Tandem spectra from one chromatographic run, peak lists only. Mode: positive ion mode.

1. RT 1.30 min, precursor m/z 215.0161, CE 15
(110.9770,100%)
(150.9483,40%)
(156.9783,39%)
(174.9062,38%)
(66.9875,32%)
(113.9673,31%)
(55.9335,30%)
(128.9889,30%)
(54.0761,29%)
(83.0109,29%)
(72.9364,25%)
(132.8979,24%)
(135.9714,24%)
(136.8955,24%)

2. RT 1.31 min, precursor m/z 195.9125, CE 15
(110.9774,100%)
(118.9221,89%)
(128.9873,67%)
(136.9308,56%)
(138.9644,51%)
(138.9722,41%)
(140.0477,38%)
(118.9174,34%)

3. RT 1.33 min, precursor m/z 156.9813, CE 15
(126.9992,100%)
(97.8664,78%)
(112.1155,78%)
(67.0786,69%)
(128.9424,68%)
(70.0299,57%)
(57.9078,56%)
(102.1245,52%)
(127.0645,48%)
(121.9390,46%)
(113.9645,44%)
(77.8739,39%)
(108.8602,36%)
(62.9266,30%)

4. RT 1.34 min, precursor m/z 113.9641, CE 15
(69.2693,100%)
(55.9342,65%)

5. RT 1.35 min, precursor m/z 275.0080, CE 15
(110.9760,100%)
(199.1161,70%)
(133.9107,66%)
(120.0555,62%)
(128.9472,55%)
(151.9240,53%)
(128.9889,52%)
(169.8858,49%)
(111.9786,46%)
(149.0176,46%)
(133.0954,41%)
(207.8559,41%)
(186.0368,37%)
(150.9145,35%)

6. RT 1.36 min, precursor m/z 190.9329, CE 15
(168.9266,100%)
(110.1309,89%)
(149.9044,71%)
(114.9453,63%)
(150.9148,57%)
(110.9782,43%)
(186.1861,43%)

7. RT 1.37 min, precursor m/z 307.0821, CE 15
(209.8741,100%)
(250.8969,39%)
(227.8842,16%)
(192.8693,14%)
(201.9537,10%)
(231.0383,9%)
(191.8238,9%)
(87.9632,8%)
(160.9558,8%)
(228.8880,8%)
(150.9172,8%)
(268.9072,8%)
(236.1712,7%)
(245.8980,7%)

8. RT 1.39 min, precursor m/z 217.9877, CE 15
(144.8698,100%)
(110.0353,77%)
(200.8412,73%)
(216.0829,71%)
(119.0307,69%)
(145.0113,58%)
(111.0097,58%)
(136.9289,56%)
(117.9725,53%)
(178.8023,53%)
(69.9501,52%)
(158.9618,48%)
(203.1386,45%)
(162.8346,45%)

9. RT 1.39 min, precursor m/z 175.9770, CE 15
(118.9221,100%)
(130.1010,87%)
(77.0391,73%)
(88.9083,71%)
(81.0847,71%)

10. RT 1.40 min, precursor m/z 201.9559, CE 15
(96.8561,100%)
(172.9288,90%)
(164.9245,81%)
(93.9508,68%)
(105.1365,63%)
(138.9644,59%)
(56.0077,49%)
(113.9090,49%)
(101.0155,39%)
(146.8620,37%)
(149.9093,37%)
(56.9655,34%)

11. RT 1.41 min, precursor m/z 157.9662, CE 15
(105.0675,100%)
(143.0711,97%)
(113.9632,87%)
(115.0537,69%)

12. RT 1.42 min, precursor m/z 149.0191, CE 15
(135.0289,100%)

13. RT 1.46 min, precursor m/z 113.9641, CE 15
(85.6792,100%)
(110.8198,80%)
(100.8704,58%)
(107.7282,55%)
(66.1233,51%)
(73.3831,50%)
(67.3923,43%)
(61.0658,40%)
(87.7962,36%)
(83.4181,35%)
(91.6228,35%)
(86.6712,31%)
(63.6257,25%)

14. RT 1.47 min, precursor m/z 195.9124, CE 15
(109.1021,100%)
(118.9217,73%)
(136.9357,49%)
(152.9180,48%)
(99.9061,41%)
(188.9260,37%)
(118.9179,30%)
(100.0714,28%)
(121.0251,27%)
(150.9100,25%)
(148.9208,23%)

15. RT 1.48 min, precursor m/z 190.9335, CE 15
(101.9407,100%)
(132.9066,72%)
(96.9642,42%)
(88.9567,26%)
(99.0268,26%)
(151.9050,22%)
(152.8990,21%)
(73.9073,20%)
(150.9126,20%)
(83.0819,19%)
(134.8947,19%)
(143.8591,19%)
(107.0492,17%)
(173.9289,17%)

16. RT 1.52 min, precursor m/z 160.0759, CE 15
(160.0723,100%)
(132.0782,77%)
(117.0560,69%)
(142.0643,69%)
(107.0473,50%)
(117.9588,37%)
(117.9194,36%)
(125.0212,36%)
(115.0525,33%)
(141.0540,30%)
(140.9242,29%)
(144.0138,29%)
(156.1090,29%)
(150.0261,28%)

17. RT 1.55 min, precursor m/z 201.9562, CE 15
(149.9050,100%)
(130.0639,61%)
(72.9033,47%)
(78.0337,47%)
(125.9954,47%)
(144.8691,44%)
(144.8904,35%)
(171.1485,35%)
(96.9391,30%)
(85.0297,23%)
(71.9301,23%)
(126.9296,22%)
(120.9566,22%)
(133.9088,16%)

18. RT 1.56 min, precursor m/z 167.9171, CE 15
(94.9646,100%)
(72.9606,74%)
(72.0328,70%)
(97.9692,51%)
(89.9419,44%)
(93.0590,42%)
(112.9552,40%)
(115.9674,37%)
(87.9457,33%)

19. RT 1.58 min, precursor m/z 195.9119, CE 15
(77.9996,100%)
(151.0569,100%)
(143.0206,88%)
(120.9519,86%)
(74.9695,72%)
(137.1491,70%)
(123.9190,62%)
(118.9221,60%)
(120.9564,58%)
(149.9110,56%)
(172.9030,56%)
(138.9541,52%)
(91.0250,38%)
(176.9231,38%)

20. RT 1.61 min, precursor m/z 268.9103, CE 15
(136.0625,100%)
(119.0365,21%)
(137.0672,6%)
(137.0504,5%)
(137.0594,4%)
(132.9049,4%)
(212.8667,3%)
(94.0457,2%)
(150.9155,2%)
(213.0745,2%)
(230.8990,2%)
(229.8956,2%)
(210.8851,2%)

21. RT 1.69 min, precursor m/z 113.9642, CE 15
(113.9605,100%)
(88.4619,96%)

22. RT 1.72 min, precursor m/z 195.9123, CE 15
(139.9123,100%)
(112.9940,93%)
(156.9102,77%)
(80.9766,73%)
(181.9030,73%)
(136.9315,70%)
(169.0291,64%)
(99.0816,59%)
(175.0217,54%)
(96.9616,49%)
(56.9411,48%)
(54.9037,47%)
(63.9429,45%)
(182.8710,45%)

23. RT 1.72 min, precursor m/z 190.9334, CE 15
(147.0687,100%)
(107.0500,88%)
(162.0526,79%)
(136.0461,70%)
(92.0502,67%)
(135.0643,51%)
(140.9762,51%)
(55.0541,47%)
(132.0682,47%)
(107.0462,42%)
(146.0593,37%)
(132.9083,35%)
(144.8886,35%)
(168.9296,35%)

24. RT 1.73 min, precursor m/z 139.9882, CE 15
(98.9607,100%)
(115.0546,95%)
(117.0586,67%)
(123.5329,36%)

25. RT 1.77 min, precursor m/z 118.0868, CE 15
(60.5810,100%)
(103.0566,44%)
(118.0876,36%)

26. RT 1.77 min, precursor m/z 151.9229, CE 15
(111.0624,100%)
(65.0392,34%)
(72.9379,30%)
(81.0867,23%)
(103.9723,15%)
(113.9632,15%)
(110.0573,14%)

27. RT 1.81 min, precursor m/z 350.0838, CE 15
(158.9370,100%)
(174.0511,100%)
(73.0159,98%)
(139.9917,92%)
(151.1266,86%)
(293.8604,80%)
(313.9781,71%)
(150.9171,69%)
(257.7850,69%)
(101.9754,67%)
(113.9845,67%)
(128.8748,61%)
(187.9599,55%)
(142.9498,53%)

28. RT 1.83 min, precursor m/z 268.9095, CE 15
(212.8702,100%)
(202.8571,74%)
(136.0635,59%)
(160.9160,56%)
(134.0957,54%)
(97.9896,46%)
(136.0087,44%)
(136.1704,43%)
(200.8543,41%)
(238.1746,41%)
(155.0075,40%)
(141.9145,37%)
(144.0665,37%)
(151.9186,36%)

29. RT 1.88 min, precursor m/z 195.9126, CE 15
(114.9518,100%)
(126.0575,79%)
(138.9521,77%)
(167.8600,64%)
(118.0678,43%)
(138.0539,42%)
(150.1490,36%)
(135.0430,33%)
(189.0503,32%)
(135.9052,30%)
(122.9407,28%)

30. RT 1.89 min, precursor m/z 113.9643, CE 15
(91.0540,100%)
(63.9810,68%)

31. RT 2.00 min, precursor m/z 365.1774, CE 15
(365.1780,100%)
(312.9030,6%)
(225.8271,5%)
(158.0701,5%)
(110.0583,5%)
(194.9420,4%)
(184.9593,4%)
(193.0294,4%)
(103.0543,3%)
(298.9519,3%)
(132.0801,3%)
(286.9198,3%)
(348.0897,3%)
(197.0133,3%)

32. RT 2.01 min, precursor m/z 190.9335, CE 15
(107.0509,100%)
(148.0786,74%)
(113.0058,72%)
(82.9655,62%)
(156.0379,57%)
(114.9072,53%)
(121.0990,53%)
(132.0229,43%)
(133.0905,43%)
(168.9298,34%)
(87.9111,32%)
(131.9279,32%)
(132.9077,30%)
(172.0260,30%)

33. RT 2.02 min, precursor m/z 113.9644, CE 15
(67.8198,100%)
(58.0646,66%)
(66.0598,66%)

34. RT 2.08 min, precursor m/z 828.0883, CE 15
(129.1014,100%)
(769.2396,87%)
(774.1493,65%)
(201.1042,59%)
(798.6562,57%)
(741.3774,50%)
(745.9058,48%)
(129.1049,46%)
(622.9788,43%)
(249.0594,42%)
(172.0815,42%)
(360.1773,41%)
(523.1636,41%)
(602.2076,41%)

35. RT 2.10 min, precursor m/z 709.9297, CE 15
(635.1219,100%)
(638.7288,86%)
(129.0668,84%)
(650.3312,84%)
(671.6647,60%)
(264.1635,59%)
(84.0810,57%)
(415.8671,56%)
(658.3689,53%)
(606.7051,52%)
(480.2367,51%)
(656.3546,47%)
(561.8049,44%)
(381.0629,42%)

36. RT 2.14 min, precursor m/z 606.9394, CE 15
(606.9377,100%)
(334.7203,37%)
(321.1149,30%)
(197.1299,28%)
(536.2225,27%)
(223.0416,25%)
(600.2891,23%)
(591.0240,22%)
(311.1226,22%)
(145.1016,21%)
(240.0575,21%)
(406.2185,21%)
(255.0613,20%)
(302.8558,20%)

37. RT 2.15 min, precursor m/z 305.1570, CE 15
(305.1573,100%)
(209.8753,2%)
(248.9013,2%)
(98.9585,1%)
(207.8806,1%)
(156.9785,1%)
(227.8873,1%)
(291.1721,1%)
(263.7421,1%)
(194.8688,1%)

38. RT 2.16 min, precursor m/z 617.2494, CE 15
(446.1512,100%)
(508.6562,95%)
(326.8412,90%)
(570.2357,90%)
(198.8953,78%)
(525.0762,75%)
(221.9857,67%)
(85.8813,63%)
(285.1259,62%)
(239.1137,56%)
(253.0386,51%)
(277.0639,51%)
(370.8467,51%)
(371.1247,51%)

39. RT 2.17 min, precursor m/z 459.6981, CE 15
(194.9467,100%)
(166.0956,54%)
(208.0255,52%)
(147.0554,48%)
(322.0047,48%)
(238.9955,45%)
(416.2022,42%)
(182.0505,36%)
(325.9796,33%)
(176.9990,32%)
(225.0432,32%)
(361.8810,32%)
(174.9840,31%)
(179.1336,31%)

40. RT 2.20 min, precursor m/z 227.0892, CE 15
(132.9055,100%)
(149.9100,55%)
(160.0258,49%)
(190.9334,41%)
(72.9738,35%)
(167.8895,35%)
(149.9040,29%)
(128.9631,27%)
(150.9158,26%)
(174.1432,26%)
(142.0489,24%)
(151.9050,23%)
(211.9114,20%)
(105.0699,19%)

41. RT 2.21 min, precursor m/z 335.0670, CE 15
(177.0136,100%)
(213.9377,82%)
(248.0431,82%)
(291.2929,80%)
(74.0943,69%)
(131.0761,69%)
(173.1081,67%)
(182.1683,67%)
(316.3409,65%)
(146.9214,63%)
(317.1577,63%)
(195.9408,55%)
(100.9913,53%)
(125.9680,53%)

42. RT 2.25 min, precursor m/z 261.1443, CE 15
(133.9111,100%)
(150.9127,63%)
(176.0061,52%)
(176.0013,48%)
(120.0799,40%)
(132.9043,40%)
(179.1017,36%)
(204.9408,34%)
(93.0733,32%)
(149.9285,32%)
(205.8646,32%)
(123.9603,30%)
(77.0393,26%)
(78.9848,26%)

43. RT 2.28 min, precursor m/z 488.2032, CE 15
(480.9417,100%)
(397.1521,97%)
(365.1299,96%)
(176.1209,94%)
(185.0949,92%)
(397.1390,92%)
(393.1101,89%)
(208.1182,87%)
(442.5195,83%)
(482.3572,83%)
(399.1477,81%)
(315.7335,74%)
(447.1379,74%)
(225.0680,72%)

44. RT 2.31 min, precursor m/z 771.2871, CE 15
(585.8212,100%)
(544.3334,68%)
(243.0393,46%)
(346.0811,42%)
(609.4868,39%)
(744.0388,39%)
(647.7122,35%)
(746.8741,35%)
(482.8758,35%)
(631.2759,35%)
(199.0741,34%)
(643.0768,34%)
(757.9888,34%)
(686.3392,33%)

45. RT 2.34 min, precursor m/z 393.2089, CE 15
(393.2089,100%)

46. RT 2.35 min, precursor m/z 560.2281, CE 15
(488.2069,100%)
(296.1082,95%)
(492.2093,94%)
(154.0896,88%)
(297.0524,87%)
(375.1083,85%)
(506.7125,77%)
(224.0325,72%)
(325.1124,72%)
(436.6628,72%)
(200.0733,68%)
(504.1954,68%)
(392.6774,65%)
(422.1329,65%)

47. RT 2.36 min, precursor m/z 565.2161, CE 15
(72.0809,100%)
(536.5365,98%)
(487.2039,81%)
(120.0791,79%)
(129.0689,71%)
(84.0445,68%)
(129.1049,65%)
(337.0170,60%)
(475.6780,60%)
(197.0030,58%)
(218.0639,53%)
(321.0566,49%)
(237.9915,47%)
(408.0721,46%)

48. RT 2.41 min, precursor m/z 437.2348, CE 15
(437.2349,100%)

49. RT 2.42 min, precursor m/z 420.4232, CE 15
(269.0851,100%)
(129.1030,98%)
(84.0821,93%)
(197.0540,82%)
(123.0035,77%)
(144.0652,77%)
(236.0722,73%)
(370.1510,71%)
(374.2468,71%)
(217.0840,70%)
(281.0870,70%)
(319.1371,66%)
(404.2696,66%)
(208.8038,64%)

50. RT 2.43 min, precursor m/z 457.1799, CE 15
(457.1798,100%)
(421.2045,12%)
(422.2078,2%)
(352.7765,1%)
(271.1123,1%)
(148.0784,1%)
(424.2077,1%)
(107.0084,1%)
(84.0821,1%)
(347.1660,1%)
(356.6546,1%)
(423.2025,1%)

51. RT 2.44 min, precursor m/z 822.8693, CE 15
(588.3441,100%)
(731.8159,100%)
(555.7526,92%)
(813.8524,85%)
(199.0699,80%)
(728.9011,73%)
(289.1551,72%)
(818.5977,71%)
(175.1063,67%)
(160.0797,65%)
(290.1474,65%)
(736.3077,65%)
(103.0582,64%)
(734.7976,62%)

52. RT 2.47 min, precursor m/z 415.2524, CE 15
(133.0865,100%)
(89.0612,79%)
(196.0335,50%)
(85.9853,48%)
(348.2026,48%)
(120.0817,43%)
(221.1353,40%)
(210.9570,37%)
(226.9220,36%)
(374.6783,35%)
(379.3604,35%)
(155.8496,33%)
(251.2956,32%)
(301.1421,32%)

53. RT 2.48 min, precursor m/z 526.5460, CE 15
(500.7070,100%)
(492.1959,92%)
(388.1618,90%)
(144.0674,78%)
(126.0550,74%)
(483.6540,72%)
(129.1019,71%)
(84.0465,70%)
(480.1083,70%)
(294.2833,69%)
(346.2556,68%)
(430.2220,68%)
(520.8717,68%)
(378.0744,65%)

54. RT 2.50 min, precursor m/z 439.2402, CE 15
(439.2387,100%)
(198.0916,21%)
(156.9831,11%)
(161.0738,11%)
(120.0785,11%)
(243.8138,11%)
(242.9444,10%)
(292.8028,10%)
(243.8037,9%)
(253.1232,9%)
(334.0948,9%)
(347.0779,9%)
(185.0140,9%)
(370.8410,9%)

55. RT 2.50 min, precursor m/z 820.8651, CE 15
(820.8663,100%)
(495.6939,80%)
(733.8016,68%)
(499.2444,67%)
(782.2791,67%)
(383.1240,66%)
(534.1310,58%)
(630.1807,53%)
(676.8016,53%)
(782.7720,45%)
(603.7696,44%)
(706.3045,43%)
(171.0771,41%)
(311.2384,41%)

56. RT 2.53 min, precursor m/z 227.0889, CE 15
(105.0153,100%)
(149.9067,80%)
(94.9371,74%)
(156.8908,74%)
(93.0556,72%)
(53.9909,68%)
(167.9187,68%)
(208.8867,65%)
(132.8969,61%)
(138.8933,51%)
(141.9972,51%)
(118.0225,50%)
(174.8626,50%)
(79.9024,49%)

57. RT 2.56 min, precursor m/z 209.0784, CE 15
(149.9058,100%)
(167.9201,66%)
(100.9555,65%)
(209.0779,63%)
(165.0733,51%)
(150.9168,43%)
(132.9007,41%)
(132.9048,40%)
(151.9049,37%)
(150.9073,35%)
(175.9197,30%)
(100.9699,29%)
(53.9380,27%)
(150.9420,25%)

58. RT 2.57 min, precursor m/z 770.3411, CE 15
(411.0499,100%)
(300.1182,77%)
(571.2263,74%)
(582.9619,73%)
(739.3743,73%)
(576.5918,66%)
(638.5460,61%)
(622.9678,55%)
(761.4677,53%)
(295.1060,48%)
(608.9219,48%)
(552.6609,45%)
(359.2056,44%)
(544.1453,42%)

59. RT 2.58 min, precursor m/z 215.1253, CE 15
(134.9463,100%)
(204.8383,52%)
(171.0683,51%)
(199.0766,28%)
(130.9656,27%)
(148.0735,27%)
(136.9326,24%)
(130.0549,22%)

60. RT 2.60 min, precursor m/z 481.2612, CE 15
(481.2605,100%)

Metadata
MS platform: Waters SYNAPT G2-S
